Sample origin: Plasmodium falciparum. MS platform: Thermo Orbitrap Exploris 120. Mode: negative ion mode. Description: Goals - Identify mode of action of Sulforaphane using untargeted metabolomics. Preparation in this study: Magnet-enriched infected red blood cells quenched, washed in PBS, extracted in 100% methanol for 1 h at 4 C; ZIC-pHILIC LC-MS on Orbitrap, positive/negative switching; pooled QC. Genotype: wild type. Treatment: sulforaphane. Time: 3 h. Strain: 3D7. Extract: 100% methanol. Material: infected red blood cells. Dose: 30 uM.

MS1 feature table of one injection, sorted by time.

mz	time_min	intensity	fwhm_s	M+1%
211.084	9.42	2.9e5	17	-
528.237	9.42	1.2e5	14	53
201.124	9.45	9.4e4	11	-
357.141	9.45	7.2e4	122	-
128.072	9.48	2.6e5	13	-
618.391	9.48	8.0e4	33	45
616.372	9.48	6.5e4	48	-
245.114	9.49	5.3e5	17	-
591.343	9.49	3.4e5	77	-
714.478	9.49	2.9e5	48	-
164.035	9.49	1.5e5	56	-
504.210	9.49	1.3e5	13	-
203.092	9.49	1.2e5	19	-
359.157	9.49	9.7e4	16	-
283.256	9.49	7.8e4	26	-
746.516	9.49	7.7e4	49	-
689.428	9.51	2.0e5	33	42
677.443	9.51	8.9e4	28	41
390.098	9.51	6.7e4	14	-
547.317	9.52	3.1e5	80	-
969.705	9.52	2.4e5	52	-
377.142	9.52	1.9e5	48	-
955.689	9.54	3.3e5	58	60
224.056	9.54	1.8e5	15	-
679.504	9.54	1.6e5	69	-
771.568	9.54	1.1e5	41	55
82.616	9.54	9.6e4	49	-
517.368	9.54	6.8e4	47	-
246.117	9.54	6.2e4	16	-
713.474	9.55	6.7e5	48	-
717.485	9.55	1.8e5	59	-
81.059	9.55	1.6e5	52	-
611.403	9.55	1.3e5	59	-
589.328	9.55	1.2e5	76	-
592.347	9.55	1.1e5	64	-
759.560	9.55	9.5e4	52	-
631.248	9.55	7.2e4	17	-
732.521	9.55	6.9e4	44	-
206.047	9.57	1.3e5	48	-
308.057	9.57	1.2e5	45	-
983.720	9.57	9.2e4	57	-
355.098	9.57	6.8e4	38	-
386.238	9.58	3.3e5	57	14
205.083	9.58	2.1e5	17	-
399.250	9.58	1.7e5	48	-
209.066	9.58	6.7e4	17	-
149.045	9.60	4.2e5	16	-
745.513	9.60	1.5e5	48	-
601.382	9.60	8.6e4	16	-
116.928	9.62	6.6e5	4	-
745.543	9.62	2.0e5	48	24
143.916	9.62	1.3e5	39	-
426.163	9.62	8.5e4	13	-
75.278	9.62	7.5e4	63	-
668.334	9.62	7.0e4	14	-
715.470	9.63	2.1e5	46	46
200.056	9.63	9.4e4	16	-
503.352	9.63	8.3e4	42	39
117.929	9.63	7.3e4	10	-
984.723	9.63	6.4e4	58	-
233.103	9.65	1.0e5	14	-
389.168	9.65	8.4e4	16	-
261.138	9.65	8.3e4	47	-
742.425	9.65	7.2e4	16	-
731.528	9.66	3.0e5	54	-
572.080	9.66	1.6e5	13	-
117.075	9.66	1.4e5	15	-
531.255	9.66	9.2e4	53	-
758.556	9.68	4.1e5	54	-
858.844	9.68	6.5e4	21	93
517.164	9.69	1.1e5	56	-
398.130	9.69	7.6e4	15	-
623.333	9.71	1.8e5	78	-
105.019	9.71	1.4e5	18	-
563.282	9.71	7.0e4	18	-
87.009	9.72	6.1e5	23	-
630.380	9.72	3.8e5	21	-
236.077	9.72	3.6e5	15	-
632.173	9.72	1.9e5	100	-
342.076	9.72	1.4e5	15	-
489.312	9.72	1.0e5	48	-
337.104	9.72	1.0e5	13	-
576.316	9.74	1.3e5	61	-
567.271	9.74	1.1e5	7	-
368.157	9.74	7.1e4	16	-
570.268	9.75	6.3e5	11	21
796.436	9.75	1.7e5	7	-
533.253	9.75	9.4e4	59	34
855.545	9.77	2.0e5	19	50
718.488	9.77	8.6e4	36	-
500.104	9.77	7.5e4	16	-
957.695	9.77	6.7e4	56	-
593.323	9.78	1.9e5	56	36
444.246	9.78	1.2e5	11	-
795.433	9.80	3.1e5	11	-
320.092	9.80	1.3e5	14	-
511.111	9.80	1.2e5	13	-
587.231	9.80	1.1e5	13	-
259.963	9.80	7.8e4	5	-
499.100	9.81	4.1e5	15	-
